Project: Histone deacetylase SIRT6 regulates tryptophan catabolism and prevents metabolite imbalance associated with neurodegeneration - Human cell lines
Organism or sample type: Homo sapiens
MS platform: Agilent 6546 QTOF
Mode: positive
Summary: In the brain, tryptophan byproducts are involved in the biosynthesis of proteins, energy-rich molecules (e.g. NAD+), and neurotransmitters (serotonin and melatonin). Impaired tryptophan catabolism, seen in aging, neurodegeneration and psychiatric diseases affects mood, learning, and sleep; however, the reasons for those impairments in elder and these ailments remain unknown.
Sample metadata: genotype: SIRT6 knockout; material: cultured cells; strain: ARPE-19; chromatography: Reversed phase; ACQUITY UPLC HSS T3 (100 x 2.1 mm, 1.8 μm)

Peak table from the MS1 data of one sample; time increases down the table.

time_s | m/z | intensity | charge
141 | 143.031 | 2.5e4 | -
141 | 297.137 | 2.0e4 | -
141 | 255.095 | 1.9e4 | -
142 | 129.066 | 1.1e5 | -
142 | 232.025 | 1.0e5 | -
142 | 90.055 | 9.3e4 | -
142 | 185.032 | 7.6e4 | -
142 | 170.021 | 6.9e4 | -
142 | 420.106 | 5.8e4 | -
142 | 237.088 | 5.5e4 | -
142 | 275.074 | 4.3e4 | -
142 | 114.055 | 4.3e4 | -
142 | 652.764 | 3.5e4 | 2
142 | 373.022 | 3.1e4 | -
142 | 253.093 | 2.7e4 | -
142 | 641.773 | 2.7e4 | 2
142 | 191.040 | 2.2e4 | -
142 | 490.249 | 2.0e4 | -
143 | 376.060 | 1.4e5 | 1
143 | 293.074 | 1.2e5 | -
143 | 341.095 | 1.1e5 | -
143 | 485.172 | 1.0e5 | -
143 | 354.078 | 1.0e5 | 1
143 | 319.113 | 9.9e4 | -
143 | 450.207 | 8.5e4 | -
143 | 114.066 | 3.7e4 | -
143 | 341.137 | 2.8e4 | -
143 | 363.076 | 2.5e4 | -
143 | 513.988 | 2.1e4 | -
144 | 329.142 | 1.6e5 | -
144 | 370.200 | 1.4e5 | -
144 | 639.096 | 1.2e5 | 1
144 | 234.024 | 1.1e5 | -
144 | 314.180 | 7.3e4 | -
144 | 790.102 | 6.6e4 | 1
144 | 257.116 | 6.2e4 | 1
144 | 175.119 | 5.6e4 | -
144 | 505.973 | 5.3e4 | 1
144 | 768.121 | 5.2e4 | 1
144 | 305.170 | 5.1e4 | -
144 | 198.019 | 4.8e4 | -
144 | 812.084 | 4.5e4 | 1
144 | 236.021 | 4.0e4 | -
144 | 387.100 | 3.9e4 | -
144 | 277.061 | 3.9e4 | -
144 | 87.093 | 3.8e4 | -
144 | 192.039 | 3.8e4 | -
144 | 142.938 | 3.5e4 | -
144 | 132.323 | 3.3e4 | -
144 | 291.982 | 3.3e4 | -
144 | 146.165 | 3.0e4 | -
144 | 132.354 | 2.9e4 | -
144 | 615.085 | 2.8e4 | -
144 | 823.102 | 2.6e4 | -
144 | 249.998 | 2.6e4 | -
144 | 132.339 | 2.6e4 | -
144 | 184.133 | 2.6e4 | -
144 | 283.126 | 2.5e4 | -
144 | 371.198 | 2.5e4 | -
144 | 87.106 | 2.4e4 | -
144 | 334.146 | 2.3e4 | -
144 | 445.059 | 2.1e4 | -
144 | 196.058 | 2.1e4 | -
144 | 132.385 | 2.0e4 | -
144 | 293.980 | 2.0e4 | -
144 | 312.165 | 1.9e4 | -
144 | 834.066 | 1.9e4 | -
144 | 270.000 | 1.8e4 | -
146 | 334.196 | 1.1e5 | -
146 | 203.102 | 1.0e5 | -
146 | 221.042 | 6.6e4 | -
146 | 527.955 | 4.1e4 | -
146 | 311.127 | 3.7e4 | -
146 | 333.108 | 3.5e4 | -
146 | 219.026 | 3.1e4 | -
146 | 976.406 | 2.4e4 | -
146 | 685.179 | 2.3e4 | -
146 | 692.007 | 2.2e4 | 1
147 | 316.074 | 1.2e5 | -
147 | 189.123 | 9.7e4 | -
147 | 225.084 | 8.3e4 | -
147 | 303.006 | 5.7e4 | -
147 | 178.971 | 3.6e4 | -
147 | 283.069 | 2.9e4 | -
147 | 211.053 | 1.9e4 | -
148 | 203.052 | 1.2e5 | -
148 | 261.087 | 1.0e5 | -
148 | 141.016 | 8.7e4 | -
148 | 108.042 | 5.2e4 | -
148 | 171.062 | 4.2e4 | -
148 | 184.980 | 4.0e4 | -
148 | 172.097 | 3.6e4 | -
148 | 151.096 | 3.5e4 | -
148 | 220.956 | 3.4e4 | -
148 | 119.034 | 3.1e4 | -
148 | 242.938 | 3.1e4 | -
148 | 691.974 | 2.2e4 | -
148 | 357.212 | 2.0e4 | -
148 | 678.939 | 1.9e4 | -
149 | 307.063 | 1.1e5 | -
